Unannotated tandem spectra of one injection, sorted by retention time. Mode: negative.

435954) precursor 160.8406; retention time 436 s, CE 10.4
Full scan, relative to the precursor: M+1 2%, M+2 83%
118.0278/51 143.8592/21 160.8435/100

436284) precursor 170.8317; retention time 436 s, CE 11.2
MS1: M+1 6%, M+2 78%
111.0695/40 134.8510/100 152.9793/73 154.9430/95 155.0680/28

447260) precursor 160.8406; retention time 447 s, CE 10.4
116.9660/100 118.0133/29 119.0183/22 120.9379/38 129.8459/57

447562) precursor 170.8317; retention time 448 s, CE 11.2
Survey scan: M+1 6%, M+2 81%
104.9902/32 115.0194/6 130.9692/17 136.9351/19 144.9877/5 170.8335/100

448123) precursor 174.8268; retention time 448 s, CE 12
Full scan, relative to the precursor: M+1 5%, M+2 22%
102.9714/32 105.0291/25 105.0429/5 130.9664/62 131.9534/19 156.9696/51 174.8271/100

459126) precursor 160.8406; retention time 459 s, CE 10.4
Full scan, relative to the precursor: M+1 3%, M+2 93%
119.0460/3 160.8427/100

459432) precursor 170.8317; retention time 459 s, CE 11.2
104.9935/17 126.8479/12 130.9477/15 134.8651/4 142.9822/17 170.8344/100

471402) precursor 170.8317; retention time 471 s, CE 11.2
104.9969/100 126.8710/32 137.0403/18

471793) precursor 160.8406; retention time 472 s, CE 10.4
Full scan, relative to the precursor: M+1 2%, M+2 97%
118.0269/4 119.0118/11 132.0333/6 146.0768/4 147.0759/12 160.8432/100

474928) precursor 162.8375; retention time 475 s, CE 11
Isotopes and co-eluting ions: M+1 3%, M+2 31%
116.9879/13 119.0118/24 120.9311/24 125.0037/28 162.8386/100

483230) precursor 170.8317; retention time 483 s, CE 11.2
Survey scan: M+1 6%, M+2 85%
106.9605/63 122.9754/11 135.9997/7 137.0088/4 151.0325/11 154.9314/24 160.0291/8 170.8339/100

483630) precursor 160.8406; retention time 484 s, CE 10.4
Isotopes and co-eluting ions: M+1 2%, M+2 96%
118.0252/5 119.0080/11 160.8419/100

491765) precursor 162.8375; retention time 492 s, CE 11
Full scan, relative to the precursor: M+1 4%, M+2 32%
121.9240/3 162.8354/100

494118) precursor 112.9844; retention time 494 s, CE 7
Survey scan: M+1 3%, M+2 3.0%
112.9704/42 112.9861/100

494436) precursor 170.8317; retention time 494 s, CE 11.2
106.9536/9 106.9799/77 130.0486/23 130.0686/15 130.9667/17 135.9794/12 135.9998/11 136.9882/5 146.1345/3 151.0055/7 163.0016/3 165.0229/8 170.8339/100

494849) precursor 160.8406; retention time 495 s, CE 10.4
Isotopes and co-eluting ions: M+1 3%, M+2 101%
118.0294/14 119.0312/20 140.9988/51 142.9950/27 160.8420/100

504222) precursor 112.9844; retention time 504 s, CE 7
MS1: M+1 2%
112.9866/100

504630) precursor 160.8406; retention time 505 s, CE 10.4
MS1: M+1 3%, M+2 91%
116.9846/43 117.0182/24 118.0448/38 160.8401/100

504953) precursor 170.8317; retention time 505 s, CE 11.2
106.9696/16 124.9781/17 136.8599/10 138.0003/23 154.9214/31 170.8345/100

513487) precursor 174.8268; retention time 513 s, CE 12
111.0070/85 121.0188/53 126.9895/61 128.9906/100 132.9953/42 142.9864/52 143.0029/20

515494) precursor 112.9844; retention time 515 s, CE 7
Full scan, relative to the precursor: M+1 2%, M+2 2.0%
112.9654/100 112.9820/55

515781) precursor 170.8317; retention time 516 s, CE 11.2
106.9777/21 111.1353/13 151.0096/14 152.9952/28 170.8321/100

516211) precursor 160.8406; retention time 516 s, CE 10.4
118.9928/23 119.0308/16 160.8411/100

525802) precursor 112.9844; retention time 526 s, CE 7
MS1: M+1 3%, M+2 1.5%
112.9681/84 112.9797/100

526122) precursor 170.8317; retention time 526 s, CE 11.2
106.9622/22 106.9793/20 111.0693/27 142.9946/52 170.8339/100

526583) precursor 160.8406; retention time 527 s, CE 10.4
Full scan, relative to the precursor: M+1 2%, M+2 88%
119.0357/25 160.8374/100

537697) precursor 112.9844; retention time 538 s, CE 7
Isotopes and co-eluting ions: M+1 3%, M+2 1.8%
112.9832/100

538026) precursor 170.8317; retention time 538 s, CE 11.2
111.0454/5 117.0114/6 118.0262/17 130.0482/8 170.8337/100

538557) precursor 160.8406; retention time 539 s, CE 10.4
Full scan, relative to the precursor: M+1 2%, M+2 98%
118.0295/23 120.0434/13 121.0144/2 142.9697/16 160.8415/100

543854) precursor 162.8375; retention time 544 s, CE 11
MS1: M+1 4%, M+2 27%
120.0587/3 120.9387/25 137.0249/26 162.8385/100

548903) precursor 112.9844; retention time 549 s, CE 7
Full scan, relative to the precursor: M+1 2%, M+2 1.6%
101.4873/11 111.3006/3 112.9865/100

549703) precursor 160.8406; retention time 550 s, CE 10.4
118.0294/14 148.8749/4 160.8418/100

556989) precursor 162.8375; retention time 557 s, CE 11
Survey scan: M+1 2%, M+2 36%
120.9151/11 162.8389/100

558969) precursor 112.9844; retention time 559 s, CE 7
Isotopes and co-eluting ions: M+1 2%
112.9605/35 112.9860/100

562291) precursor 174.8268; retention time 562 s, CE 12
118.9933/29 119.8491/32 130.0108/35 130.9672/100 174.8306/97

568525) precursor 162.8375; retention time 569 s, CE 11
108.0274/100 118.9956/94 131.1305/53

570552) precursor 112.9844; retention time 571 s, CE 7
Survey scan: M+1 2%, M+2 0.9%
112.9618/62 112.9832/100

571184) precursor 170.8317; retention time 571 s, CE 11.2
102.0247/9 112.9710/5 170.8328/100

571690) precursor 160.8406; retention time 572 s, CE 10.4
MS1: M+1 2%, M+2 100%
107.9941/12 118.0185/21 119.0156/31 141.0361/12 160.8384/100

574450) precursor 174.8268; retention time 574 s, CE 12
100.9933/46 119.0175/21 130.9467/61 141.8354/20 145.0170/18 149.9922/20 159.8894/34 174.8302/100

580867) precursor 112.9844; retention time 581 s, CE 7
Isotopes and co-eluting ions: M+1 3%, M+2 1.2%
112.9832/100

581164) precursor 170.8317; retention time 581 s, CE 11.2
102.0564/25 104.9722/15 170.8314/100

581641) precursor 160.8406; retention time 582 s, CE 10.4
118.0316/24 120.9894/48 133.0234/28 160.8376/100

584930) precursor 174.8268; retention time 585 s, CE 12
130.9393/16 130.9668/100 130.9880/3 132.9953/22 145.0268/22 145.1638/9 146.9438/7 158.9255/25 174.8250/93

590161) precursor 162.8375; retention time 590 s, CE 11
119.0081/40 120.9232/6 162.8383/100

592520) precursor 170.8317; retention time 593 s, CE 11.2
130.9632/100 144.9935/86

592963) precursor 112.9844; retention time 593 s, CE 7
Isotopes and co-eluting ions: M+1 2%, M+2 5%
112.9690/78 112.9838/100

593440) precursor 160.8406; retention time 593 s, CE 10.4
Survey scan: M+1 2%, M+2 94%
118.0186/9 118.0300/14 118.9882/19 119.0082/41 120.0459/13 160.8396/100

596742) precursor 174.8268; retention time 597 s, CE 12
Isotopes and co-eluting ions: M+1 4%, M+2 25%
101.9759/30 102.9746/23 105.0328/25 115.8855/5 117.0372/11 121.0264/5 174.8261/100

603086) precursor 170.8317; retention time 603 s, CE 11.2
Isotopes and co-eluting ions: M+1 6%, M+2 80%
161.2825/6 170.8325/100

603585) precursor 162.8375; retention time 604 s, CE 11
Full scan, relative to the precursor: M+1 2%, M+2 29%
119.0120/11 119.0308/4 124.9967/22 142.9613/8 162.8396/100

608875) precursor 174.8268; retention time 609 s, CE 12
101.0003/15 105.9969/22 119.0118/15 122.0199/18 128.9942/5 130.9531/58 136.0283/23 141.8687/41 148.0140/20 149.0619/11 161.0129/15 174.8240/100

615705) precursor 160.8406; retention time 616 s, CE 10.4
118.0152/34 118.0303/40 119.0157/22 135.0431/19 160.8387/100

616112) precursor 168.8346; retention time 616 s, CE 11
111.0001/15 123.0028/18 125.0052/56 125.0200/61 134.0454/7 134.8651/14 168.8339/100

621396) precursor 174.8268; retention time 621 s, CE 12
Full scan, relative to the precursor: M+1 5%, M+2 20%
105.0148/24 114.9820/10 118.9966/14 119.0159/33 120.0167/11 129.0141/13 130.9660/24 159.0309/15 174.8264/100

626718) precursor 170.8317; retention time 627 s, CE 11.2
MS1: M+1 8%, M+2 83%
104.9936/33 134.8449/7 136.8578/11 170.8324/100

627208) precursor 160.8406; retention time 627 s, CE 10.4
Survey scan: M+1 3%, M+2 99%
116.9818/7 118.0302/36 121.0126/6 140.9947/11 147.0829/21 160.8414/100

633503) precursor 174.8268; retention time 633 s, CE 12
101.0055/40 102.9696/29 120.0058/39 130.9552/10 132.9913/21 133.0275/20 147.0240/18 174.8278/100

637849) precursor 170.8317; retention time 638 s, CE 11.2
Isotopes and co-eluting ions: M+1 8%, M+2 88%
104.9755/20 118.0565/11 129.0418/33 134.8408/23 138.8324/23 170.8329/100

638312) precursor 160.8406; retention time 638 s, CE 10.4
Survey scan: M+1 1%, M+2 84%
118.0301/23 120.9339/17 160.8407/100

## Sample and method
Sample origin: Homo sapiens
Instrument: Agilent 6550 QTOF
Material: follicular fluid
Method: HILIC negative mode
Sample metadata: sample source: Follicular fluid; fertility status: Control
Study: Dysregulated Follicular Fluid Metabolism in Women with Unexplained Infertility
